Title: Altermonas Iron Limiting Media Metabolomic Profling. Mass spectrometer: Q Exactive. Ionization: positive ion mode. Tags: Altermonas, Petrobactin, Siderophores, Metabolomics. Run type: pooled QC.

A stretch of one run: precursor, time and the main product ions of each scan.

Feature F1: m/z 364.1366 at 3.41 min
    318.0973 : 100
    323.0550 : 77
    228.0654 : 38
    256.0967 : 35
    274.1075 : 33
    188.1070 : 22
    336.1082 : 17
    178.0863 : 15
    246.0757 : 15
    364.1397 : 12
    228.1000 : 10
    300.0862 : 10
    206.1173 : 8
    346.1271 : 7
    272.0923 : 7
    180.1020 : 6
    284.1284 : 3
    290.1022 : 3

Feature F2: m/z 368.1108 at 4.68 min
    368.1107 : 100
    350.1000 : 48
    350.1435 : 2
    307.9708 : 2
    157.1004 : 1

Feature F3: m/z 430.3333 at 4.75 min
    355.2663 : 100
    412.3246 : 76
    430.3343 : 36
    337.2552 : 31
    226.9520 : 5
    394.3124 : 5
    214.0853 : 5
    412.2745 : 5
    328.2672 : 4
    415.6898 : 4
    95.0158 : 3
    87.0705 : 3
    97.0644 : 3
    140.1420 : 3

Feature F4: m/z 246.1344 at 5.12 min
    171.0141 : 100
    197.0662 : 84
    223.1181 : 44
    153.0035 : 25
    179.0555 : 20
    155.0191 : 18
    205.1073 : 16
    181.0714 : 4
    137.0084 : 3
    220.0824 : 3
    194.0301 : 3

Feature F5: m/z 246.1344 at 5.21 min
    171.0140 : 100
    197.0661 : 89
    223.1180 : 49
    153.0034 : 25
    179.0554 : 22
    155.0191 : 19
    205.1073 : 16
    181.0714 : 4
    137.0086 : 4
    220.0826 : 3
    194.0302 : 3

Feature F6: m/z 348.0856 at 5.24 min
    297.0864 : 100
    279.0758 : 86
    348.0842 : 69
    307.0712 : 59
    325.0821 : 22
    307.1573 : 14
    308.0053 : 12
    299.0671 : 9
    308.0396 : 9
    223.0315 : 8
    229.0028 : 6
    302.0923 : 6
    307.9577 : 6
    239.0081 : 6
    90.9775 : 5
    253.0234 : 5
    208.9619 : 5
    255.8814 : 5

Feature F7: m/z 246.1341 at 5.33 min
    171.0140 : 100
    197.0661 : 85
    223.1181 : 44
    153.0034 : 25
    179.0554 : 21
    155.0191 : 19
    205.1073 : 14
    223.0690 : 4
    181.0713 : 4
    137.0084 : 4
    214.0625 : 3
    212.0612 : 3
    194.0300 : 3
    220.0825 : 3
    240.1018 : 3

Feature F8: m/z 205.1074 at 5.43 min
    171.0140 : 100
    163.9402 : 48
    84.9605 : 28
    140.9693 : 27
    128.9510 : 25
    181.9511 : 23
    155.0190 : 21
    197.0664 : 19
    153.0033 : 17
    149.9739 : 14
    158.9613 : 13
    105.9353 : 13
    113.9639 : 12
    161.0738 : 11
    146.9613 : 11
    123.9459 : 10
    172.0137 : 9
    129.0396 : 8

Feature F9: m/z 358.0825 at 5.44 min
    292.0117 : 100
    242.9438 : 82
    312.0866 : 79
    330.0971 : 78
    249.9649 : 75
    266.0815 : 34
    268.9961 : 25
    226.9487 : 24
    260.9542 : 20
    284.0913 : 18
    310.0236 : 14
    275.0091 : 14
    265.9591 : 13
    308.0318 : 6
    267.9760 : 6
    284.9416 : 5
    291.9792 : 5
    224.9342 : 5

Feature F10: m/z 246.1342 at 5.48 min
    171.0140 : 100
    197.0661 : 86
    223.1181 : 46
    153.0035 : 23
    179.0555 : 22
    155.0191 : 18
    205.1074 : 15
    137.0084 : 4
    181.0712 : 4
    220.0824 : 3
    194.0305 : 2

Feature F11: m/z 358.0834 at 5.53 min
    292.0118 : 100
    242.9437 : 86
    249.9649 : 75
    268.9959 : 25
    226.9488 : 22
    260.9543 : 20
    330.0968 : 16
    265.9595 : 16
    312.0883 : 14
    275.0089 : 12
    310.0230 : 10
    307.9923 : 6
    267.9751 : 6
    340.2385 : 5
    333.0380 : 5
    284.9424 : 5
    287.0056 : 5
    266.0820 : 5

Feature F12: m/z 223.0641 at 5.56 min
    171.0140 : 100
    197.0660 : 90
    223.0641 : 32
    149.0235 : 24
    179.0556 : 23
    199.9964 : 22
    153.0034 : 21
    155.0190 : 17
    176.9808 : 17
    140.9616 : 13
    158.9723 : 12
    205.1075 : 10
    112.9671 : 10
    177.1275 : 9
    141.9960 : 5
    220.0826 : 5
    181.9875 : 4
    140.0003 : 3
